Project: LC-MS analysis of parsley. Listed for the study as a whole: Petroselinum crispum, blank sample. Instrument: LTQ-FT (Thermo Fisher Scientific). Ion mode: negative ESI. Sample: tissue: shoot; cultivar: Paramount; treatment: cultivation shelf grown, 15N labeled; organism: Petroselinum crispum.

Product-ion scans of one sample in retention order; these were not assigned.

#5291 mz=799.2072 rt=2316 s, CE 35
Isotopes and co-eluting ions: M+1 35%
1. 240.062  8
2. 241.014  5
3. 255.100  8
4. 256.132  5
5. 283.205  13
6. 284.064  16
7. 285.121  8
8. 298.194  14
9. 299.135  100
10. 300.119  61
11. 301.193  20
12. 313.168  6
13. 314.193  8
14. 342.209  5
15. 606.269  5
16. 623.229  22
17. 624.294  74
18. 625.299  43

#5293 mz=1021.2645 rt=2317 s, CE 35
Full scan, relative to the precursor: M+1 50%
1. 407.318  12
2. 576.787  13
3. 603.159  30
4. 646.196  53
5. 700.358  14
6. 704.727  47
7. 715.695  26
8. 721.210  16
9. 812.311  100
10. 813.404  83
11. 825.667  14
12. 826.414  34
13. 828.983  48
14. 846.190  58
15. 977.911  35
16. 989.409  14
17. 1002.593  49
18. 1003.498  40

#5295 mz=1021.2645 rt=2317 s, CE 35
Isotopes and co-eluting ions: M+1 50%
1. 497.404  32
2. 561.429  97
3. 577.210  44
4. 675.511  53
5. 727.621  33
6. 777.819  39
7. 800.484  44
8. 844.416  31
9. 930.652  100
10. 931.383  45
11. 933.025  66
12. 960.776  49
13. 961.573  91
14. 977.419  96
15. 978.365  50
16. 985.161  66
17. 990.854  72
18. 1003.500  69

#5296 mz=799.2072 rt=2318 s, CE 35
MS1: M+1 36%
1. 240.111  10
2. 255.064  10
3. 256.086  5
4. 283.094  10
5. 284.094  15
6. 285.120  10
7. 298.171  8
8. 299.118  100
9. 300.081  64
10. 301.224  13
11. 313.249  8
12. 314.203  7
13. 341.092  8
14. 342.162  8
15. 606.070  8
16. 623.415  29
17. 624.296  71
18. 625.406  39

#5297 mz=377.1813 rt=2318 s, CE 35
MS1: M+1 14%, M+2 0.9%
1. 125.068  3
2. 143.140  3
3. 160.824  4
4. 189.892  2
5. 249.315  3
6. 278.100  2
7. 283.354  3
8. 298.314  2
9. 314.268  2
10. 317.189  4
11. 331.247  24
12. 332.279  100
13. 334.370  3
14. 342.220  5
15. 346.264  10
16. 359.322  13
17. 360.190  13

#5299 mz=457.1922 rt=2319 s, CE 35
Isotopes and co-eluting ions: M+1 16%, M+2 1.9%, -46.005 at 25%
1. 411.193  100

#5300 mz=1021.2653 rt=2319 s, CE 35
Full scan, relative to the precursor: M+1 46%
1. 305.017  10
2. 507.339  28
3. 521.278  11
4. 522.076  15
5. 564.466  12
6. 576.284  25
7. 631.335  11
8. 633.065  16
9. 694.567  10
10. 711.804  24
11. 717.599  18
12. 773.734  42
13. 827.349  15
14. 843.111  45
15. 845.383  100
16. 846.668  38
17. 904.367  15
18. 1003.338  17

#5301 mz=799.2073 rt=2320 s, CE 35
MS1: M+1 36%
1. 240.080  8
2. 255.060  10
3. 256.113  6
4. 283.168  10
5. 284.147  14
6. 285.162  7
7. 298.135  8
8. 299.124  100
9. 300.108  68
10. 301.070  15
11. 313.160  14
12. 314.198  5
13. 341.134  9
14. 342.175  8
15. 606.340  7
16. 623.372  33
17. 624.262  76
18. 625.359  33

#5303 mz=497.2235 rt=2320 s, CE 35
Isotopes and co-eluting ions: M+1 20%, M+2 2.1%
1. 157.041  20
2. 160.963  12
3. 163.120  15
4. 174.958  22
5. 307.171  14
6. 321.333  11
7. 322.278  20
8. 367.145  21
9. 381.278  19
10. 399.007  15
11. 437.251  13
12. 438.351  18
13. 439.284  58
14. 453.388  100
15. 457.189  38
16. 463.300  15
17. 480.355  38
18. 481.377  49

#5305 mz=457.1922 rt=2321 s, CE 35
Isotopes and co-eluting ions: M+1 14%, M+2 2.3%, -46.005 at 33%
1. 411.238  100

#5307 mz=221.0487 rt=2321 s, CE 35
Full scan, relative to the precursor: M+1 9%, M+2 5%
1. 120.885  100

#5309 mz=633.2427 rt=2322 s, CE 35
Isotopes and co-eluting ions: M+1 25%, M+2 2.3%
1. 235.254  12
2. 278.881  15
3. 327.162  12
4. 393.336  12
5. 417.372  22
6. 457.667  15
7. 471.557  11
8. 485.153  10
9. 517.462  10
10. 531.304  17
11. 547.212  22
12. 579.306  10
13. 589.234  21
14. 595.805  12
15. 596.428  10
16. 597.363  10
17. 614.271  25
18. 615.440  100

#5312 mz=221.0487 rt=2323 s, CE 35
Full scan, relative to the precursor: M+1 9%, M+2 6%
1. 120.891  100

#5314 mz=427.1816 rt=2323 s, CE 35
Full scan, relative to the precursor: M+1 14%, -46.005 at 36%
1. 381.278  100

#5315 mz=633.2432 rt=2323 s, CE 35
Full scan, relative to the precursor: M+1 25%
1. 193.051  49
2. 405.191  21
3. 407.324  24
4. 472.550  35
5. 498.309  31
6. 499.483  25
7. 531.378  68
8. 533.321  64
9. 545.417  29
10. 561.227  31
11. 571.313  27
12. 587.301  63
13. 589.516  28
14. 591.297  20
15. 596.416  37
16. 597.575  40
17. 614.775  46
18. 615.461  100

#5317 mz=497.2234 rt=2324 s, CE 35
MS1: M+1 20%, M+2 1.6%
1. 156.883  10
2. 161.001  14
3. 175.001  17
4. 275.189  15
5. 321.253  100
6. 335.074  21
7. 345.067  6
8. 365.289  17
9. 379.434  6
10. 397.145  15
11. 417.270  18
12. 419.401  6
13. 437.415  63
14. 451.357  56
15. 453.389  7
16. 455.258  7
17. 461.282  23
18. 479.351  81

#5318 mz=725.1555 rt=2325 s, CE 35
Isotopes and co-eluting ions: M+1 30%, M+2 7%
1. 477.252  6
2. 519.185  100
3. 549.220  4
4. 561.185  15
5. 569.472  2
6. 575.518  2
7. 603.108  3
8. 635.408  4
9. 681.273  45
10. 707.544  6

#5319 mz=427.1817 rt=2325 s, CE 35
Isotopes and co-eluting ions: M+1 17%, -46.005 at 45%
1. 203.202  2
2. 235.105  4
3. 241.076  5
4. 246.772  3
5. 249.104  9
6. 264.179  3
7. 265.149  9
8. 294.324  7
9. 295.191  9
10. 310.207  2
11. 319.309  3
12. 327.193  4
13. 339.267  6
14. 379.287  6
15. 381.288  100
16. 383.106  6
17. 391.464  3
18. 409.270  7

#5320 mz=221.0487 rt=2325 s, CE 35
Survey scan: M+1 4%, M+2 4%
1. 120.853  100

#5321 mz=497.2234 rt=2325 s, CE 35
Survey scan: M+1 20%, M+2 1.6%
1. 156.970  13
2. 160.959  11
3. 163.090  10
4. 175.039  45
5. 307.210  11
6. 321.304  14
7. 322.226  23
8. 323.198  23
9. 366.269  11
10. 380.334  10
11. 438.357  43
12. 439.353  25
13. 453.368  100
14. 457.187  37
15. 462.333  12
16. 463.256  10
17. 480.444  28
18. 481.397  46

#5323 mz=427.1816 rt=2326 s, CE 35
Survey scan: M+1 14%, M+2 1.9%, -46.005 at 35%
1. 381.249  100

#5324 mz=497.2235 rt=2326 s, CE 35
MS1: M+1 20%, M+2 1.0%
1. 157.053  17
2. 158.919  12
3. 161.071  15
4. 174.994  35
5. 201.112  9
6. 321.296  100
7. 335.195  7
8. 361.317  13
9. 365.212  66
10. 379.179  28
11. 389.206  9
12. 417.439  24
13. 435.320  13
14. 437.370  77
15. 451.221  51
16. 461.451  23
17. 479.218  100
18. 480.338  10

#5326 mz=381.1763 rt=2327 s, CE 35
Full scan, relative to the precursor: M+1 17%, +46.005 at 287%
1. 161.023  11
2. 249.082  100

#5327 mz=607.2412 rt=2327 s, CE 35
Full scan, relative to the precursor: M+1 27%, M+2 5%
1. 214.913  8
2. 341.353  10
3. 342.882  6
4. 370.683  5
5. 407.387  6
6. 431.269  15
7. 445.317  9
8. 461.523  8
9. 481.141  7
10. 488.161  7
11. 491.853  5
12. 527.372  15
13. 547.206  29
14. 561.029  15
15. 563.354  8
16. 571.312  8
17. 577.258  11
18. 589.312  100

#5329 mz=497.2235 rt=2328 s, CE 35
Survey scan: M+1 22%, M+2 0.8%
1. 158.921  7
2. 160.994  18
3. 165.143  5
4. 175.017  43
5. 321.356  76
6. 335.285  12
7. 341.373  5
8. 365.259  44
9. 391.368  11
10. 417.392  27
11. 425.203  3
12. 435.328  8
13. 437.343  65
14. 443.300  4
15. 451.448  42
16. 453.225  6
17. 461.320  21
18. 479.229  100

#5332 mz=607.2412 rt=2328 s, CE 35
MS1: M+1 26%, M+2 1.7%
1. 251.131  4
2. 335.175  8
3. 397.215  4
4. 410.115  7
5. 431.341  16
6. 471.366  5
7. 509.101  5
8. 532.907  8
9. 535.224  5
10. 547.189  5
11. 559.453  5
12. 562.399  6
13. 563.340  24
14. 564.535  5
15. 571.403  7
16. 587.055  5
17. 588.330  7
18. 589.378  100

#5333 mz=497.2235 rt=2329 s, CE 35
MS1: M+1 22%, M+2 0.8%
1. 157.005  15
2. 158.958  6
3. 161.067  10
4. 175.050  33
5. 303.154  7
6. 321.186  74
7. 322.313  15
8. 365.213  55
9. 366.394  8
10. 379.370  10
11. 380.436  6
12. 418.095  5
13. 435.371  10
14. 437.291  64
15. 438.314  21
16. 461.544  17
17. 479.367  100
18. 480.389  18

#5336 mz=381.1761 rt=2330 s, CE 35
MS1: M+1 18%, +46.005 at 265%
1. 160.913  12
2. 233.168  2
3. 249.130  100

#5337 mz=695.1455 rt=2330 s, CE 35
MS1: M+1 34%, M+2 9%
1. 386.284  20
2. 409.405  20
3. 445.680  17
4. 486.274  44
5. 502.341  17
6. 515.259  11
7. 519.421  100
8. 521.278  18
9. 533.582  18
10. 537.434  25
11. 555.615  16
12. 561.313  53
13. 595.458  18
14. 607.229  31
15. 633.431  19
16. 635.757  17
17. 651.243  58
18. 677.230  61

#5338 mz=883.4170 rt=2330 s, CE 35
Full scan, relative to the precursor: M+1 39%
1. 337.416  18
2. 364.446  28
3. 365.113  40
4. 485.248  26
5. 539.221  20
6. 671.373  64
7. 707.145  100
8. 796.036  22
9. 797.473  42
10. 799.488  22
11. 803.281  27
12. 820.871  19
13. 835.440  36
14. 837.201  30
15. 839.239  93
16. 850.471  27
17. 864.758  26
18. 865.390  45

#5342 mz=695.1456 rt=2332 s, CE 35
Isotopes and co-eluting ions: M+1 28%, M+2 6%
1. 316.974  25
2. 325.172  18
3. 409.278  12
4. 419.140  26
5. 441.370  13
6. 467.554  23
7. 503.984  27
8. 518.599  44
9. 519.304  100
10. 535.292  10
11. 561.339  20
12. 575.373  25
13. 595.455  28
14. 601.553  33
15. 633.639  10
16. 651.492  53
17. 676.636  30
18. 677.306  62

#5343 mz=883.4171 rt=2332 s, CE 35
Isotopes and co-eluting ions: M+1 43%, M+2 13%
1. 350.375  23
2. 365.269  41
3. 383.166  18
4. 473.310  14
5. 641.545  19
6. 665.312  21
7. 677.172  26
8. 703.407  25
9. 707.150  59
10. 749.260  38
11. 751.082  22
12. 781.148  19
13. 797.112  31
14. 811.172  30
15. 837.362  33
16. 839.070  100
17. 860.752  16
18. 865.401  48

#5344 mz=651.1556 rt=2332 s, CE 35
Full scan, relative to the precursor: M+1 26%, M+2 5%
1. 285.078  30
2. 327.176  8
3. 429.309  3
4. 447.166  100
5. 488.309  6
6. 489.171  46
7. 591.225  4

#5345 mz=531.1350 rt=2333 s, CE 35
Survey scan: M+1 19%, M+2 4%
1. 226.129  5
2. 289.998  8
3. 337.230  5
4. 355.165  79
5. 369.345  8
6. 396.444  5
7. 400.958  7
8. 413.430  11
9. 427.368  5
10. 443.136  12
11. 461.434  9
12. 469.227  13
13. 470.883  18
14. 485.211  13
15. 487.311  100
16. 501.326  5
17. 503.313  5
18. 513.331  82

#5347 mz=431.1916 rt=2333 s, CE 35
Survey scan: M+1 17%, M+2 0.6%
1. 161.057  2
2. 205.125  2
3. 223.103  4
4. 385.173  100

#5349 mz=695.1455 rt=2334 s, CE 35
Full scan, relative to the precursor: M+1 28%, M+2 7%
1. 207.069  7
2. 257.052  6
3. 371.244  4
4. 407.226  9
5. 465.297  7
6. 468.304  4
7. 487.210  8
8. 509.292  3
9. 519.327  100
10. 531.481  3
11. 547.253  5
12. 561.388  5
13. 607.613  13
14. 615.651  5
15. 634.222  9
16. 647.179  13
17. 651.366  12
18. 677.465  48

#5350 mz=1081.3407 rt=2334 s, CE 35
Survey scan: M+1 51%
1. 369.446  51
2. 435.360  17
3. 542.382  23
4. 833.441  13
5. 834.514  28
6. 855.489  100
7. 975.549  21
8. 1045.540  18

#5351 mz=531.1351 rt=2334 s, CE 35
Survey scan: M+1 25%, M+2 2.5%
1. 252.970  7
2. 255.164  6
3. 271.114  3
4. 283.324  3
5. 337.211  10
6. 355.235  61
7. 362.365  4
8. 368.304  7
9. 369.249  24
10. 445.172  7
11. 447.084  4
12. 469.234  36
13. 471.263  8
14. 485.258  32
15. 487.284  100
16. 495.502  3
17. 500.376  4
18. 513.204  94

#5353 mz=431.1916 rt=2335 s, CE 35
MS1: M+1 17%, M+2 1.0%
1. 223.047  5
2. 385.257  100

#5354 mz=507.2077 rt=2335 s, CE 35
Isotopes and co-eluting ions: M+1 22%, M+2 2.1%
1. 335.117  2
2. 461.238  100

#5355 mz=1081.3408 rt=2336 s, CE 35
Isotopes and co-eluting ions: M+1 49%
1. 467.747  26
2. 692.464  13
3. 745.719  51
4. 948.696  30
5. 1019.406  52
6. 1032.652  100
7. 1033.717  38

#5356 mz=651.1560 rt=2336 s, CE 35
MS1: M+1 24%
1. 285.084  26
2. 327.072  8
3. 447.191  100
4. 488.278  6
5. 489.180  50
6. 591.289  3

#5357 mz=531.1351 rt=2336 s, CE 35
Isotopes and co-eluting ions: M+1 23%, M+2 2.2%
1. 193.162  12
2. 273.112  13
3. 297.911  10
4. 355.274  65
5. 368.329  8
6. 369.168  26
7. 379.231  14
8. 381.302  8
9. 409.006  9
10. 412.903  15
11. 461.065  36
12. 469.365  44
13. 485.320  27
14. 486.446  7
15. 487.250  100
16. 495.355  8
17. 502.280  15
18. 513.255  82

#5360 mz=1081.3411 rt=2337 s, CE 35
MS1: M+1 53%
1. 894.918  13
2. 1006.648  100
3. 1036.809  59
4. 1049.477  91
5. 1062.401  82
6. 1063.331  86

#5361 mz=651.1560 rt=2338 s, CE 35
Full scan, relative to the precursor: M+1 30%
1. 285.104  27
2. 327.245  9
3. 429.297  2
4. 447.172  100
5. 488.340  5
6. 489.213  53

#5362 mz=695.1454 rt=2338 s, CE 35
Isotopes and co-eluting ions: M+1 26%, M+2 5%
1. 231.254  11
2. 373.117  24
3. 393.379  14
4. 414.956  10
5. 465.311  11
6. 515.455  19
7. 519.218  46
8. 520.552  24
9. 534.323  12
10. 548.245  11
11. 562.500  18
12. 607.692  32
13. 649.454  14
14. 651.112  82
15. 652.122  100
16. 677.532  32
17. 678.346  21
18. 686.389  25

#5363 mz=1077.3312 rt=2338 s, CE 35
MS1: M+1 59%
1. 420.152  46
2. 657.394  100
3. 837.357  74
4. 1011.666  43
5. 1059.679  48

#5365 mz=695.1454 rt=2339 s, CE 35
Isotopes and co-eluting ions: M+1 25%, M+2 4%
1. 417.885  23
2. 486.041  21
3. 488.211  18
4. 519.448  62
5. 520.342  28
6. 521.360  15
7. 522.723  14
8. 548.078  26
9. 565.052  11
10. 567.270  14
11. 599.592  24
12. 607.601  22
13. 651.268  73
14. 652.386  100
15. 659.359  20
16. 677.475  40
17. 678.214  30
18. 687.453  20

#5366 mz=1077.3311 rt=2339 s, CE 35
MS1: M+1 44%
1. 579.761  20
2. 614.129  10
3. 643.584  28
4. 669.609  100
5. 691.089  23
6. 960.961  12
7. 1033.727  31
8. 1059.342  79

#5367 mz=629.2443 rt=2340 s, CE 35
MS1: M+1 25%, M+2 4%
1. 193.086  8
2. 199.242  3
3. 217.233  3
4. 221.201  3
5. 235.098  6
6. 273.251  46
7. 277.212  5
8. 291.193  100
9. 309.065  4
10. 337.262  25
11. 355.194  4
12. 431.195  5
13. 443.224  69
14. 484.548  3
15. 497.432  6
16. 585.160  4
17. 587.301  3
18. 611.253  9

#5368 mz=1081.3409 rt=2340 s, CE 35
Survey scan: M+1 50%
1. 483.490  100
2. 497.884  8
3. 545.061  8
4. 584.458  15
5. 730.040  17
6. 782.530  14
7. 819.745  23
8. 884.367  8
9. 902.441  16
10. 916.617  19
11. 920.782  24
12. 1038.688  5
13. 1045.130  5
14. 1061.989  29
15. 1063.326  15
16. 1064.557  38

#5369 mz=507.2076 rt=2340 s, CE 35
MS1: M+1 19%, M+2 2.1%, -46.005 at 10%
1. 157.020  11
2. 172.897  9
3. 174.890  13
4. 175.957  3
5. 335.132  28
6. 336.099  5
7. 347.287  5
8. 390.300  4
9. 427.250  5
10. 445.496  6
11. 447.306  31
12. 448.295  20
13. 461.415  39
14. 462.283  100
15. 464.153  4
16. 471.254  7
17. 489.282  41
18. 490.409  9

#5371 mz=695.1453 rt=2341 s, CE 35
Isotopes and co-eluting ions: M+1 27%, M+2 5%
1. 283.098  23
2. 485.280  31
3. 486.259  15
4. 487.468  45
5. 489.308  27
6. 498.088  24
7. 519.433  49
8. 520.170  34
9. 532.851  15
10. 548.484  19
11. 607.361  14
12. 632.914  15
13. 648.552  39
14. 651.501  39
15. 652.600  68
16. 665.212  14
17. 677.688  100
18. 686.915  35

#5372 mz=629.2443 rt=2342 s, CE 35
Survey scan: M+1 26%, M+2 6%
1. 193.142  13
2. 217.018  7
3. 235.146  8
4. 273.265  46
5. 277.311  3
6. 291.264  100
7. 319.177  7
8. 333.304  5
9. 337.145  25
10. 355.084  3
11. 443.249  93
12. 471.339  3
13. 483.415  3
14. 495.404  5
15. 497.360  10
16. 585.349  11
17. 610.932  7
18. 611.566  18

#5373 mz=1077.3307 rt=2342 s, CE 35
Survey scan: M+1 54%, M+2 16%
1. 613.439  9
2. 711.326  74
3. 745.045  15
4. 777.291  30
5. 890.398  16
6. 954.683  9
7. 989.087  12
8. 1016.871  32
9. 1058.797  23
10. 1059.511  100

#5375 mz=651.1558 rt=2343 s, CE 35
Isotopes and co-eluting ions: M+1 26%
1. 285.118  26
2. 286.197  8
3. 327.105  7
4. 328.218  3
5. 447.186  100
6. 448.219  45
7. 488.371  6
8. 489.222  54
9. 490.193  23
10. 591.230  2

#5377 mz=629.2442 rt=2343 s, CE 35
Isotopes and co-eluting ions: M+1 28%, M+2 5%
1. 186.101  3
2. 193.125  5
3. 217.135  3
4. 233.016  3
5. 234.994  3
6. 273.174  55
7. 277.029  3
8. 291.279  100
9. 333.178  3
10. 337.190  29
11. 354.996  5
12. 431.321  3
13. 443.168  65
14. 445.246  5
15. 497.473  8
16. 509.138  4
17. 585.262  8
18. 611.442  13

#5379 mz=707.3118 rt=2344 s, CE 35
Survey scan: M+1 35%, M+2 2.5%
1. 275.158  19
2. 401.193  16
3. 457.204  12
4. 485.466  14
5. 513.155  12
6. 521.534  14
7. 522.226  21
8. 531.090  35
9. 569.015  37
10. 571.422  22
11. 593.325  15
12. 605.459  78
13. 645.061  29
14. 661.374  14
15. 663.354  33
16. 671.261  52
17. 677.160  38
18. 689.463  100

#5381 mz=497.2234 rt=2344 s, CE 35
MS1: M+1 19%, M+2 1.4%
1. 157.034  16
2. 161.048  16
3. 174.917  53
4. 321.269  93
5. 322.156  13
6. 365.246  24
7. 366.211  12
8. 379.364  14
9. 380.366  8
10. 391.465  7
11. 417.460  18
12. 437.374  59
13. 438.315  17
14. 451.376  8
15. 461.075  9
16. 461.840  7
17. 479.389  100
18. 480.430  24

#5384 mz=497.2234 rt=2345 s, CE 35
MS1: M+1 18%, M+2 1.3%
1. 157.010  11
2. 161.038  15
3. 172.977  10
4. 174.999  39
5. 321.318  100
6. 322.368  20
7. 337.012  12
8. 365.206  16
9. 379.233  14
10. 391.276  7
11. 417.333  14
12. 418.450  12
13. 437.226  67
14. 438.190  30
15. 461.248  16
16. 462.265  11
17. 479.335  62
18. 480.368  22

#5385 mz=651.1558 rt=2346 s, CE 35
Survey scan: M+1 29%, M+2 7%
1. 285.090  24
2. 286.060  12
3. 327.063  8
4. 328.228  5
5. 447.155  100
6. 448.196  66
7. 488.165  3
8. 489.190  51
9. 490.168  34
10. 591.223  2
11. 592.331  2

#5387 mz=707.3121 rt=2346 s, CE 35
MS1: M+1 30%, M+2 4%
1. 310.795  23
2. 323.260  38
3. 325.258  60
4. 366.248  20
5. 451.246  23
6. 453.319  70
7. 501.055  27
8. 503.334  36
9. 531.722  26
10. 561.182  18
11. 579.351  27
12. 627.174  38
13. 659.439  18
14. 663.402  69
15. 680.079  18
16. 689.412  100
17. 692.034  29
18. 699.180  40

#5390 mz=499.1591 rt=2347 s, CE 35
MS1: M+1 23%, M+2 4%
1. 161.998  4
2. 163.016  10
3. 172.943  5
4. 175.093  6
5. 191.037  3
6. 307.225  3
7. 321.276  6
8. 322.111  9
9. 323.128  31
10. 381.125  4
11. 437.286  9
12. 438.756  28
13. 439.378  45
14. 453.384  22
15. 457.249  100
16. 463.191  8
17. 480.367  23
18. 481.290  35

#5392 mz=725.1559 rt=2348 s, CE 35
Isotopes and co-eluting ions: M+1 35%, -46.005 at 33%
1. 447.341  7
2. 501.451  5
3. 508.220  5
4. 519.197  66
5. 520.454  7
6. 530.492  5
7. 545.404  6
8. 547.418  12
9. 548.547  11
10. 549.374  6
11. 561.326  6
12. 635.398  6
13. 643.497  9
14. 652.277  7
15. 665.337  5
16. 681.285  100
17. 706.289  31
18. 707.361  21

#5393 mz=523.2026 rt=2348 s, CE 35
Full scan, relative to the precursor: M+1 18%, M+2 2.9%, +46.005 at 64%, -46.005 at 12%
1. 193.194  5
2. 199.047  41
3. 253.237  9
4. 319.319  8
5. 342.908  7
6. 348.374  11
7. 361.048  25
8. 390.164  15
9. 391.279  24
10. 392.397  8
11. 399.112  40
12. 405.388  6
13. 434.141  9
14. 461.428  6
15. 463.453  20
16. 479.307  34
17. 504.814  21
18. 505.425  100

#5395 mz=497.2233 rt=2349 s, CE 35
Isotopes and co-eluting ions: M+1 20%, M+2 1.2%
1. 156.856  19
2. 158.916  15
3. 160.908  30
4. 174.931  50
5. 321.384  80
6. 334.379  9
7. 336.957  6
8. 365.340  14
9. 379.291  24
10. 391.327  23
11. 417.384  29
12. 435.251  15
13. 436.768  15
14. 437.399  65
15. 451.412  100
16. 459.157  11
17. 461.124  50
18. 479.273  70

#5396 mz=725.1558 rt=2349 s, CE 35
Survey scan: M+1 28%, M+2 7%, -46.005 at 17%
1. 309.326  8
2. 417.217  7
3. 441.003  12
4. 477.274  12
5. 480.162  8
6. 519.276  98
7. 547.517  7
8. 549.389  8
9. 561.295  9
10. 563.309  15
11. 585.231  9
12. 604.228  5
13. 610.943  5
14. 639.452  6
15. 650.646  8
16. 681.108  100
17. 681.713  9
18. 707.374  22

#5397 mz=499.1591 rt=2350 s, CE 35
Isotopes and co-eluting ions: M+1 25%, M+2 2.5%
1. 156.997  7
2. 160.961  8
3. 163.005  5
4. 174.867  10
5. 215.147  7
6. 322.254  15
7. 323.220  34
8. 325.254  4
9. 419.378  5
10. 437.306  5
11. 438.404  13
12. 439.292  41
13. 453.309  12
14. 457.232  100
15. 462.257  5
16. 463.253  9
17. 480.182  17
18. 481.237  37

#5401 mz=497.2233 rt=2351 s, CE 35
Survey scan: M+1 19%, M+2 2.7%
1. 157.040  9
2. 160.987  18
3. 175.036  40
4. 317.389  4
5. 321.330  100
6. 334.169  9
7. 335.271  9
8. 361.278  4
9. 365.383  6
10. 379.256  18
11. 417.267  14
12. 435.230  4
13. 436.461  6
14. 437.372  55
15. 451.232  42
16. 453.326  4
17. 461.278  21
18. 479.370  48

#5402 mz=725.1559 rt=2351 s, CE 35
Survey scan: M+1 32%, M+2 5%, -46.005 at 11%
1. 371.181  5
2. 444.121  5
3. 447.002  4
4. 519.273  77
5. 546.999  7
6. 548.250  7
7. 549.794  4
8. 561.355  12
9. 563.162  12
10. 589.306  5
11. 595.274  7
12. 603.398  5
13. 634.544  13
14. 636.033  5
15. 639.223  13
16. 681.254  100
17. 706.411  15
18. 707.455  16

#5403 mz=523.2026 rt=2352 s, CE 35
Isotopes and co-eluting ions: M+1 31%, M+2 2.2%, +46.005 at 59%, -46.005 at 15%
1. 275.107  6
2. 299.328  6
3. 331.305  5
4. 347.321  23
5. 360.335  6
6. 361.218  24
7. 391.366  32
8. 399.243  16
9. 403.447  25
10. 433.204  5
11. 445.537  16
12. 463.190  21
13. 479.214  25
14. 481.462  10
15. 487.367  17
16. 504.474  11
17. 505.255  100
18. 506.419  6

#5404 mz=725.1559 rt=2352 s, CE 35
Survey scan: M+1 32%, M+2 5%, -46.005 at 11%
1. 387.306  11
2. 433.283  9
3. 519.216  55
4. 520.215  49
5. 527.357  7
6. 549.009  10
7. 550.419  13
8. 563.363  20
9. 592.508  6
10. 595.342  7
11. 603.669  10
12. 660.163  7
13. 661.255  7
14. 681.309  100
15. 682.338  93
16. 704.771  7
17. 707.123  22
18. 708.608  10

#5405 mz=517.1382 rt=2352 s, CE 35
1. 167.028  13
2. 171.011  16
3. 189.063  58
4. 193.014  10
5. 211.058  82
6. 223.072  16
7. 233.118  10
8. 249.164  61
9. 282.875  17
10. 313.124  12
11. 337.222  9
12. 341.070  13
13. 355.207  20
14. 417.057  10
15. 457.203  13
16. 473.312  100
17. 475.400  19
18. 499.236  39

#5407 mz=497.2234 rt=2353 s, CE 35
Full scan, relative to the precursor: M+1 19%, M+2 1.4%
1. 152.916  6
2. 161.044  6
3. 173.143  6
4. 175.004  56
5. 193.004  11
6. 275.134  5
7. 303.168  7
8. 321.260  89
9. 348.999  5
10. 361.219  5
11. 365.362  9
12. 377.366  7
13. 417.468  34
14. 437.172  100
15. 451.325  50
16. 453.297  7
17. 461.453  20
18. 479.418  84
